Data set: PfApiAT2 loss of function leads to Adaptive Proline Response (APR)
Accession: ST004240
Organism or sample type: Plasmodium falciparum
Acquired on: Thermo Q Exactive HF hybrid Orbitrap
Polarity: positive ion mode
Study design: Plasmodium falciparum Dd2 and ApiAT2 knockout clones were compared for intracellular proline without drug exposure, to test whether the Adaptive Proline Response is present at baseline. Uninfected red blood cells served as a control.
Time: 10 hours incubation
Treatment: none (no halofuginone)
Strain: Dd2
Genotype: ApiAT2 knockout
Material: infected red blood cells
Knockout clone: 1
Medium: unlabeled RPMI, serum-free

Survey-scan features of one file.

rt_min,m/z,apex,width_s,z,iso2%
6.70,84.283,1.2e6,4,-,-
6.70,102.128,8.6e5,6,-,-
6.70,84.731,6.3e5,3,-,-
6.70,728.557,3.8e5,4,-,-
6.70,86.065,3.8e5,3,-,-
6.71,716.557,5.2e5,4,1,-
6.71,102.128,7.6e5,1,-,-
6.71,770.567,5.3e5,5,1,-
6.71,84.060,2.3e5,2,-,-
6.72,190.144,6.9e5,4,-,-
6.72,718.573,5.2e5,5,1,-
6.72,168.906,2.4e5,2,-,-
6.72,761.557,1.3e6,2,-,-
6.72,84.843,3.4e5,2,-,-
6.72,190.395,3.3e5,4,-,-
6.72,714.541,2.5e5,3,-,-
6.72,774.630,2.4e5,1,-,-
6.73,414.357,6.2e5,3,1,-
6.74,74.096,8.5e5,4,-,-
6.74,84.732,8.5e5,3,-,-
6.74,424.341,6.6e5,3,1,-
6.74,82.951,4.4e5,3,-,-
6.74,84.060,3.2e5,2,-,-
6.74,704.555,2.5e5,3,-,-
6.75,81.616,1.1e6,1,-,-
6.75,690.540,2.4e5,3,-,-
6.75,83.175,2.1e5,3,-,-
6.75,214.099,2.1e5,15,-,-
6.75,81.393,1.4e6,2,-,-
6.75,81.392,4.0e5,3,-,-
6.75,81.728,8.4e5,2,-,-
6.75,768.548,3.9e5,3,1,-
6.75,72.081,1.9e5,5,-,-
6.76,791.599,5.3e5,2,1,-
6.77,81.393,1.1e6,1,-,-
6.77,754.533,1.1e6,4,1,-
6.77,81.840,4.5e5,2,-,-
6.77,183.640,3.1e5,3,-,-
6.77,770.058,2.2e5,2,-,-
6.77,186.212,2.1e5,2,-,-
6.77,774.562,3.7e5,5,1,-
6.78,718.537,8.5e5,3,1,-
6.78,742.535,5.6e5,4,1,-
6.78,83.061,4.5e5,1,-,-
6.78,779.599,2.2e5,3,-,-
6.78,752.518,2.1e5,2,1,-
6.78,720.588,1.4e6,3,1,-
6.78,164.092,5.2e5,7,-,-
6.78,757.050,3.4e5,2,-,-
6.78,80.060,3.3e5,3,-,-
6.80,704.521,1.3e6,3,1,-
6.80,728.520,1.1e6,4,1,-
6.80,128.131,6.5e5,1,-,-
6.80,78.503,5.2e5,3,-,-
6.80,765.582,2.7e5,3,1,-
6.80,186.213,2.9e5,3,-,-
6.80,398.326,2.3e5,3,1,-
6.81,118.065,6.6e5,2,-,-
6.81,130.050,2.7e5,6,-,-
6.81,127.123,2.4e5,3,-,-
6.81,144.982,8.4e5,1,-,-
6.82,87.055,4.3e5,3,-,-
6.83,371.326,6.1e5,4,1,-
6.83,72.081,3.5e5,2,-,-
6.83,184.170,3.2e5,4,-,-
6.83,692.520,3.0e5,3,1,-
6.84,173.130,1.3e6,2,-,-
6.84,186.229,3.2e5,12,-,-
6.84,138.127,2.1e5,1,-,-
6.85,186.214,4.1e5,6,-,-
6.85,678.505,7.1e5,3,1,12
6.85,118.086,3.2e5,15,-,-
6.85,182.985,3.1e5,1,-,-
6.85,776.577,2.9e5,8,1,-
6.85,386.326,2.8e5,3,1,-
6.85,141.958,2.3e5,1,-,-
6.86,166.086,1.5e6,4,1,-
6.86,120.081,7.5e5,4,1,-
6.86,369.084,5.8e5,7,-,-
6.86,301.284,3.5e5,5,-,-
6.87,218.100,1.6e6,4,1,-
6.87,138.127,9.6e5,1,-,-
6.87,157.110,3.2e5,3,1,-
6.87,109.092,2.0e5,3,-,-
6.87,127.125,1.6e6,3,1,2
6.87,72.081,3.8e5,3,-,-
6.87,214.100,2.6e5,15,-,-
6.88,196.118,3.6e5,4,1,-
6.89,310.036,2.3e5,12,-,-
6.90,87.055,4.7e5,5,-,-
6.90,372.310,4.2e5,3,1,-
6.90,118.066,5.6e5,1,-,-
6.91,144.982,1.1e6,4,-,-
6.91,131.162,4.8e5,7,-,-
6.91,72.081,4.2e5,2,-,-
6.91,564.358,2.0e5,4,1,-
6.91,87.055,5.2e5,3,-,-
6.91,116.107,2.7e5,12,-,-
6.92,174.149,2.8e5,6,-,-
6.92,285.334,5.5e5,30,-,-
6.92,186.213,3.9e5,10,-,-
6.92,258.279,2.7e5,16,-,-
6.93,83.060,9.9e5,10,-,-
6.94,188.228,4.4e5,31,-,-
6.95,139.131,1.1e6,5,1,-
6.95,616.175,4.7e5,2,-,-
6.95,90.977,3.6e5,11,-,-
6.95,226.045,2.2e5,4,-,-
6.95,112.112,4.5e5,10,1,-
6.95,75.100,2.8e5,17,-,-
6.95,136.075,2.7e5,3,-,-
6.95,164.092,2.7e5,8,-,-
6.96,182.081,1.6e6,3,1,-
6.96,163.133,1.1e6,7,-,-
6.96,230.140,5.9e5,8,1,-
6.96,165.054,4.4e5,3,-,-
6.96,288.289,4.0e5,17,-,-
6.96,72.081,4.6e5,4,-,-
6.98,187.219,1.9e5,3,1,-
6.98,158.154,5.6e5,5,-,-
6.98,704.485,3.5e5,5,1,-
6.98,86.096,2.0e5,3,-,-
6.99,343.295,1.5e6,3,1,2
6.99,130.086,7.1e5,5,1,-
6.99,144.982,9.9e5,10,-,-
7.00,146.980,4.5e5,16,-,-
7.01,186.213,4.1e5,9,-,-
7.01,365.277,3.4e5,5,-,-
7.01,90.091,2.1e5,9,-,-
7.02,186.232,3.1e5,2,-,-
7.02,186.214,4.2e5,8,-,-
7.03,118.065,6.1e5,6,-,-
7.03,293.135,2.5e5,4,-,-
7.03,163.133,1.1e6,7,-,-
7.03,87.055,3.6e5,7,-,-
7.03,158.964,2.3e5,10,-,-
7.05,90.519,4.2e5,3,-,-
7.05,86.096,3.4e5,2,-,-
7.06,246.090,8.3e5,4,1,-
7.06,90.091,4.8e5,2,-,-
7.06,150.127,3.6e5,5,1,-
7.07,90.408,1.0e6,1,-,-
7.07,132.102,6.4e5,2,-,-
7.07,90.520,6.3e5,3,-,-
7.08,184.073,1.5e6,5,1,-
7.08,90.408,1.2e6,4,-,-
7.08,90.407,5.7e5,5,-,-
7.08,90.518,2.4e5,3,-,-
7.08,398.340,4.1e5,5,2,-
7.08,680.475,3.1e5,5,-,-
7.09,158.964,2.2e5,2,-,-
7.10,101.071,1.7e6,7,-,-
7.10,700.451,8.4e5,4,1,10
7.10,83.060,7.0e5,2,-,-
7.10,90.184,4.4e5,4,-,-
7.10,116.082,2.9e5,5,-,-
7.10,90.296,2.2e5,2,-,-
7.10,694.463,1.1e6,3,1,10
7.10,676.453,1.1e6,5,1,-
7.10,799.667,1.0e6,3,-,-
7.10,698.435,2.9e5,4,1,-
7.10,217.107,2.4e5,35,-,-
7.10,608.384,2.3e5,3,-,-
7.11,124.087,1.0e6,5,-,-
7.11,761.648,2.0e5,5,1,-
7.12,86.096,1.2e6,4,1,-
7.12,80.948,2.7e5,3,-,-
7.12,176.066,2.1e5,5,-,-
7.12,783.635,4.2e5,4,-,-
7.12,692.448,2.4e5,4,1,-
7.13,144.982,7.8e5,1,-,-
7.13,231.116,5.4e5,85,-,-
7.13,186.230,2.7e5,8,-,-
7.13,118.065,6.6e5,3,-,-
7.13,83.060,6.3e5,3,-,-
7.13,158.964,2.0e5,2,-,-
7.14,192.159,1.3e6,5,1,-
7.14,214.085,6.1e5,4,-,-
7.15,72.081,3.8e5,7,-,-
7.15,158.964,2.0e5,2,-,-
7.16,132.102,1.2e6,2,-,-
7.16,129.139,1.2e6,5,-,-
7.16,144.982,1.1e6,2,-,-
7.16,759.635,7.6e5,5,1,-
7.16,83.060,6.2e5,1,1,-
7.16,757.620,4.9e5,5,1,-
7.16,187.219,2.1e5,6,-,-
7.16,664.454,6.9e5,5,1,12
7.17,124.087,1.0e6,5,-,-
7.17,118.086,3.9e5,13,-,-
7.18,755.602,3.8e5,4,-,-
7.18,83.060,6.4e5,1,-,-
7.20,144.982,1.2e6,2,-,-
7.20,163.133,1.2e6,14,-,-
7.20,118.123,4.8e5,9,-,-
7.20,86.096,4.4e5,1,-,-
7.20,186.213,4.3e5,8,-,-
7.20,247.166,4.0e5,12,-,-
7.20,72.081,3.6e5,8,-,-
7.20,292.132,3.3e5,4,1,-
7.20,186.230,2.9e5,7,-,-
7.20,228.097,2.5e5,4,-,-
7.20,666.433,1.7e6,3,1,9
7.20,672.420,8.4e5,5,-,-
7.20,118.065,6.3e5,13,-,-
7.20,186.214,5.1e5,10,-,-
7.20,150.058,2.8e5,4,-,-
7.20,72.270,2.8e5,4,-,-
7.20,158.964,2.8e5,1,-,-
7.20,148.087,2.0e5,11,-,-
7.20,214.085,5.8e5,5,-,-
7.21,144.982,1.2e6,1,-,-
7.23,146.980,5.1e5,12,-,-
7.23,86.096,4.6e5,2,-,-
7.23,754.589,3.3e5,5,-,-
7.23,673.423,2.6e5,5,-,-
7.23,158.964,2.4e5,2,-,-
7.23,729.589,1.6e6,4,-,-
7.23,706.592,1.5e6,5,-,-
7.23,728.574,3.2e5,4,-,-
7.24,214.080,2.6e5,24,-,-
7.24,302.196,2.2e5,5,-,-
7.24,753.586,5.9e5,5,-,-
7.25,132.102,1.1e6,4,-,-
7.25,730.593,7.1e5,4,-,-
7.25,86.096,6.6e5,2,-,-
7.25,118.123,4.3e5,6,-,-
7.25,707.595,3.9e5,3,1,-
7.25,144.982,1.4e6,2,1,-
7.25,182.985,5.8e5,1,-,-
7.25,141.958,4.1e5,1,-,-
7.25,186.230,2.8e5,3,-,-
7.25,225.134,2.2e5,8,-,-
7.26,751.570,2.9e5,4,-,-
7.26,717.589,1.2e6,4,1,-
7.26,78.172,3.9e5,2,-,-
7.26,278.116,3.4e5,3,1,-
7.27,739.571,2.3e5,5,1,-
7.28,260.124,9.4e5,3,1,-
7.28,86.096,5.7e5,1,1,-
7.28,104.107,3.7e5,6,-,-
7.28,214.100,2.3e5,5,-,-
7.28,80.616,2.2e5,2,-,-
7.28,78.173,1.8e6,2,-,-
7.28,78.173,9.0e5,5,-,-
7.29,636.422,6.9e5,4,-,-
7.29,741.529,3.2e5,2,1,18
7.29,726.057,5.9e5,3,1,-
7.29,192.159,2.5e5,5,-,-
7.29,658.404,2.5e5,5,1,-
7.30,794.043,2.4e5,2,-,-
7.30,78.285,8.2e5,2,-,-
7.30,343.285,6.2e5,4,2,-
7.30,78.284,3.5e5,4,-,-
7.30,637.426,2.5e5,4,1,-
7.30,677.557,2.1e5,3,1,-
7.30,186.230,2.1e5,3,-,-
7.31,184.073,1.8e6,5,1,-
7.31,80.616,5.4e5,3,-,-
7.31,80.615,2.2e5,3,-,-
7.31,80.728,2.1e5,4,-,-
7.31,104.107,9.7e5,3,-,-
7.33,214.081,2.2e5,9,-,-
7.33,689.557,1.4e6,3,1,-
7.34,723.539,1.0e6,5,1,-
7.34,442.260,2.5e5,3,-,-
7.34,104.107,9.7e5,2,1,-
7.34,791.527,3.6e5,4,1,-
7.34,214.100,1.9e5,3,-,-
7.35,130.159,1.7e6,3,-,-
7.35,675.541,4.5e5,3,-,-
7.35,146.092,2.7e5,3,-,-
7.35,779.526,4.3e5,3,-,-
7.36,711.539,1.2e6,3,1,11
7.36,123.092,8.0e5,3,-,-
7.36,676.545,2.4e5,4,-,-
7.36,780.529,2.0e5,4,-,-
7.37,697.523,1.4e6,4,1,-
7.38,91.980,1.2e6,4,-,-
7.38,90.980,7.1e5,2,-,-
7.38,765.511,5.4e5,3,1,-
7.38,90.972,2.3e5,3,-,-
7.38,90.974,7.0e5,3,-,-
7.38,635.376,2.1e5,2,-,-
7.39,232.115,2.2e5,4,-,-
7.40,703.363,4.9e5,6,-,-
7.40,90.973,3.7e5,3,-,-
7.40,364.930,9.1e5,7,-,-
7.40,160.968,8.8e5,7,-,-
7.40,771.350,7.3e5,4,-,-
7.40,737.358,6.9e5,5,2,-
7.40,636.879,6.5e5,6,-,-
7.40,93.203,3.1e5,6,-,-
7.40,100.757,2.3e5,4,-,-
7.40,226.564,2.2e5,7,-,-
7.42,220.167,2.0e5,7,-,-
7.42,635.878,1.5e6,6,-,-
7.42,185.115,1.4e6,10,-,-
7.42,703.865,1.3e6,6,1,-
7.42,668.869,1.0e6,6,-,-
7.42,500.905,8.9e5,6,-,-
7.42,70.540,6.0e5,6,-,-
7.42,78.095,4.8e5,6,-,-
7.42,129.139,3.9e5,9,-,-
7.42,85.649,3.8e5,6,-,-
7.42,669.370,2.7e5,5,-,-
7.42,227.342,2.4e5,6,-,-
7.43,132.003,8.4e5,7,-,-
7.43,199.990,2.0e5,8,-,-
7.43,218.151,2.4e5,2,-,-
7.44,80.948,1.9e5,1,-,-
7.44,304.058,2.7e5,8,-,-
7.45,277.098,4.4e5,8,-,-
7.47,90.973,5.6e5,2,-,-
7.47,226.966,3.8e5,2,-,-
7.47,146.980,2.0e5,2,-,-
7.48,214.079,2.2e5,3,-,-
7.48,186.212,2.3e5,3,-,-
7.50,146.980,5.8e5,2,-,-
7.51,103.125,2.2e5,3,-,-
7.51,118.065,6.3e5,8,-,-
7.51,283.126,3.8e5,2,1,-
7.51,202.180,3.7e5,4,-,-
7.52,142.948,1.2e6,2,-,-
7.52,80.131,5.3e5,1,-,-
7.52,72.081,5.1e5,2,-,-
7.52,173.078,2.3e5,10,-,-
7.52,83.060,9.1e5,3,-,-
7.52,261.144,6.1e5,3,1,-
7.52,114.128,2.8e5,3,-,-
7.52,101.071,2.4e5,13,-,-
7.52,305.108,2.3e5,2,-,-
7.53,124.087,7.3e5,7,-,-
7.53,186.213,4.1e5,8,-,-
7.53,145.108,4.0e5,3,-,-
7.53,118.123,7.1e5,3,-,-
7.54,146.980,7.3e5,2,-,-
7.54,390.873,2.0e5,6,-,-
7.55,83.060,9.8e5,1,-,-
7.55,233.113,2.7e5,2,1,-
7.56,118.123,1.1e6,2,-,-
7.56,72.081,1.4e6,4,1,-
7.56,80.948,1.3e6,1,-,-
7.56,216.922,1.2e6,2,-,-
7.56,162.050,7.3e5,3,1,-
7.56,229.154,6.3e5,3,1,-
7.56,82.945,5.4e5,2,-,-
7.56,218.919,4.1e5,2,-,-
7.56,222.888,3.2e5,2,-,-
7.56,269.110,2.3e5,4,-,-
7.57,118.086,1.2e6,5,-,-
7.57,247.128,5.3e5,4,1,-
7.57,298.024,2.4e5,3,-,-
7.57,187.219,1.9e5,6,-,-
7.57,254.899,9.0e5,6,-,-
7.57,728.407,7.1e5,2,1,11
7.57,322.886,6.3e5,5,-,-
7.57,300.904,4.8e5,5,-,-
7.57,638.438,4.7e5,4,1,9
7.57,238.087,3.2e5,2,-,-
7.58,660.420,6.3e5,2,1,8
7.58,385.198,2.9e5,1,-,-
7.58,125.130,2.7e5,4,-,-
7.58,186.074,2.1e5,2,-,-
7.58,104.107,1.3e6,1,-,-
7.58,157.097,6.1e5,4,-,-
7.58,102.092,4.0e5,15,-,-
7.58,120.102,2.4e5,6,-,-
7.59,118.065,6.5e5,1,-,-
7.59,172.094,3.6e5,8,-,-
7.59,232.129,2.0e5,3,-,-
7.59,371.035,8.5e5,5,1,-
7.59,393.018,3.3e5,5,1,-
7.60,146.980,9.8e5,4,-,-
7.60,137.046,8.4e5,5,-,-
7.60,183.975,3.3e5,5,-,-
7.60,352.876,2.8e5,5,-,-
7.60,244.129,2.1e5,6,-,-
7.60,284.888,1.2e6,5,-,-
7.60,349.054,1.0e6,5,1,-
7.60,118.065,7.0e5,4,-,-
7.60,306.870,4.0e5,5,-,-
7.60,374.857,3.1e5,5,-,-
7.60,148.087,2.3e5,4,-,-
7.60,426.829,2.0e5,3,-,-
7.60,75.100,2.0e5,12,-,-
7.61,124.938,8.6e5,6,-,-
7.61,86.060,6.4e5,1,-,-
7.61,244.896,3.2e5,4,-,-
7.61,404.847,3.4e5,5,-,-
7.62,124.087,9.3e5,3,-,-
7.62,132.102,4.9e5,13,1,-
7.62,186.213,4.8e5,7,-,-
7.62,285.334,4.0e5,35,-,-
7.62,121.966,3.0e5,8,-,-
7.62,214.079,3.0e5,17,-,-
7.62,258.279,1.9e5,15,-,-
7.63,163.133,1.3e6,19,-,-
7.63,146.980,1.3e6,5,1,-
7.63,382.865,9.7e5,5,-,-
